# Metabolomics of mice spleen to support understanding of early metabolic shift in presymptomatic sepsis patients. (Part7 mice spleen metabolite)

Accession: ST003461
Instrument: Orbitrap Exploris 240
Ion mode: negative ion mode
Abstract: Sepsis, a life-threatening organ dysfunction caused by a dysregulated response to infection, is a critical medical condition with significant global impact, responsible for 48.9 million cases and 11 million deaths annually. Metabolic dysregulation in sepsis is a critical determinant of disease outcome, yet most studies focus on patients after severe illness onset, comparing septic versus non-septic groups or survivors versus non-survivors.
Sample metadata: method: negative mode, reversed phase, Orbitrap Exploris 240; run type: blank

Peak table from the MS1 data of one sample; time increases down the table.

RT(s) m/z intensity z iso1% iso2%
65 212.882 4.1e4 - - -
65 472.834 6.0e4 - - -
65 210.884 5.3e4 - - -
65 138.860 4.4e4 - - -
66 140.917 4.5e4 - - -
66 232.764 3.9e4 - - -
66 193.877 3.7e4 - - -
66 102.957 3.2e4 - - -
67 145.881 9.1e4 - - -
67 172.868 8.8e4 - - -
67 121.905 8.7e4 - - -
67 102.934 8.5e4 - - -
67 157.863 7.6e4 - - -
67 115.921 6.6e4 - - -
67 230.843 6.1e4 - - -
67 101.934 5.5e4 - - -
67 232.925 5.4e4 - - -
67 99.926 4.1e4 - - -
67 218.868 4.0e4 - - -
67 191.867 3.6e4 - - -
67 310.902 3.1e4 - - -
67 185.879 2.9e4 - - -
67 292.892 2.9e4 - - -
68 217.851 8.4e4 - - -
68 220.845 8.2e4 - - -
68 278.828 6.7e4 - - -
68 261.814 6.1e4 - - -
68 222.842 6.0e4 - - -
68 325.862 5.7e4 - - -
68 339.838 5.6e4 - - -
68 183.848 5.2e4 - - -
68 187.861 5.1e4 - - -
68 247.885 3.9e4 - - -
68 269.845 3.6e4 - - -
68 333.839 2.3e4 - - -
69 178.815 1.0e5 - - -
69 228.960 9.5e4 - - -
69 210.950 9.0e4 - - -
69 275.880 7.4e4 - - -
69 176.817 6.7e4 - - -
69 185.884 5.8e4 - - -
69 180.813 5.8e4 - - -
69 242.852 4.6e4 - - -
69 227.879 3.0e4 - - -
69 277.877 3.0e4 - - -
69 181.898 2.4e4 - - -
69 230.874 2.4e4 - - -
69 340.836 2.4e4 - - -
69 85.947 9.3e4 - - -
69 285.909 3.7e4 - - -
69 251.787 2.8e4 - - -
69 130.936 2.8e4 - - -
69 158.939 2.5e4 - - -
71 246.965 4.0e4 - - -
71 96.960 3.4e4 - - -
71 142.947 3.1e4 - - -
71 195.907 2.8e4 - - -
71 181.907 2.5e4 - - -
71 212.877 2.3e4 - - -
72 122.894 7.9e4 - - -
72 224.921 5.4e4 - - -
72 244.884 5.3e4 - - -
72 232.859 5.0e4 - - -
72 106.944 4.3e4 - - -
72 215.926 3.4e4 - - -
72 234.856 3.4e4 - - -
72 214.893 3.2e4 - - -
72 197.890 3.0e4 - - -
72 673.704 3.0e4 - - -
72 159.887 2.8e4 - - -
72 187.861 4.3e4 - - -
73 197.940 5.7e4 - - -
74 220.986 8.7e4 - - -
74 194.990 8.6e4 - - -
74 238.914 8.6e4 - - -
74 241.908 7.9e4 - - -
74 248.943 7.9e4 - - -
74 228.886 7.0e4 - - -
74 238.997 6.7e4 - - -
74 240.911 5.5e4 - - -
74 205.950 5.3e4 - - -
74 148.984 4.7e4 - - -
74 192.991 4.4e4 - - -
74 221.852 4.2e4 - - -
74 175.983 4.1e4 - - -
74 194.907 4.0e4 - - -
74 251.938 3.9e4 - - -
74 219.990 3.9e4 - - -
74 221.988 3.7e4 - - -
74 117.000 3.5e4 - - -
74 251.002 3.4e4 - - -
74 194.924 3.4e4 - - -
74 233.877 3.1e4 - - -
74 249.994 2.8e4 - - -
75 205.932 7.9e4 - - -
75 184.879 6.9e4 - - -
75 151.914 5.0e4 - - -
75 143.932 4.0e4 - - -
75 223.849 3.2e4 - - -
75 133.903 3.0e4 - - -
75 223.943 2.6e4 - - -
75 222.903 2.5e4 - - -
78 102.934 7.5e4 - - -
79 155.910 6.2e4 - - -
79 203.889 2.8e4 - - -
79 267.887 2.8e4 - - -
80 293.885 1.0e5 - - -
80 265.890 9.2e4 - - -
80 283.856 4.8e4 - - -
80 216.870 3.6e4 - - -
80 285.853 3.6e4 - - -
80 159.860 3.5e4 - - -
81 240.872 4.1e4 - - -
81 346.865 4.1e4 - - -
82 213.910 3.0e4 - - -
83 181.925 1.0e5 - - -
83 225.933 8.9e4 - - -
83 496.790 5.8e4 - - -
83 219.899 5.7e4 - - -
83 235.962 5.4e4 - - -
83 335.888 4.5e4 - - -
83 227.931 3.2e4 - - -
83 98.907 8.4e4 - - -
83 349.868 7.9e4 - - -
83 159.869 7.7e4 - - -
83 138.907 6.7e4 - - -
83 145.941 6.5e4 - - -
83 339.838 6.5e4 - - -
83 92.920 5.5e4 - - -
83 138.860 5.2e4 - - -
83 210.950 4.7e4 - - -
83 228.960 4.7e4 - - -
83 163.929 4.4e4 - - -
83 341.836 3.2e4 - - -
83 302.874 2.7e4 - - -
83 334.864 2.5e4 - - -
83 180.879 2.4e4 - - -
83 172.938 2.4e4 - - -
83 169.945 2.3e4 - - -
84 187.861 9.5e4 - - -
84 164.836 9.2e4 - - -
84 210.885 7.9e4 - - -
84 257.914 7.6e4 - - -
84 326.830 7.3e4 - - -
84 183.848 6.7e4 - - -
84 189.858 6.6e4 - - -
84 207.976 6.1e4 - - -
84 212.882 6.0e4 - - -
84 197.890 5.9e4 - - -
84 248.887 5.6e4 - - -
84 153.900 5.3e4 - - -
84 238.858 5.0e4 - - -
84 315.085 4.7e4 - - -
84 193.877 4.3e4 - - -
84 185.845 4.3e4 - - -
84 199.936 4.3e4 - - -
84 149.887 4.2e4 - - -
84 258.916 3.9e4 - - -
84 207.919 3.9e4 - - -
84 232.764 3.9e4 - - -
84 209.927 3.7e4 - - -
84 100.905 3.5e4 - - -
84 159.887 3.5e4 - - -
84 461.015 3.4e4 - - -
84 336.836 2.7e4 - - -
84 230.766 2.7e4 - - -
84 240.855 2.6e4 - - -
84 130.875 2.3e4 - - -
85 234.761 2.8e4 - - -
85 203.906 2.4e4 - - -
85 316.801 2.3e4 - - -
85 229.892 1.0e5 - - -
85 334.838 6.1e4 - - -
85 273.900 4.9e4 - - -
85 416.797 3.8e4 - - -
85 253.843 3.7e4 - - -
86 254.976 9.7e4 - - -
86 343.995 8.8e4 - - -
86 255.934 5.6e4 - - -
86 183.905 4.2e4 - - -
86 255.840 3.9e4 - - -
86 263.872 3.9e4 - - -
86 226.981 3.1e4 - - -
86 265.868 2.9e4 - - -
86 221.860 2.3e4 - - -
90 119.907 6.9e4 - - -
90 134.895 2.3e4 - - -
93 220.909 8.4e4 - - -
93 161.926 5.0e4 - - -
93 117.936 4.8e4 - - -
93 93.909 3.7e4 - - -
93 467.788 2.3e4 - - -
93 114.918 2.3e4 - - -
93 498.785 9.4e4 1 13 65
93 146.931 8.1e4 - - -
93 237.930 7.9e4 - - -
93 156.895 7.5e4 - - -
93 196.941 7.0e4 - - -
93 159.894 6.6e4 - - -
93 263.866 6.4e4 - - -
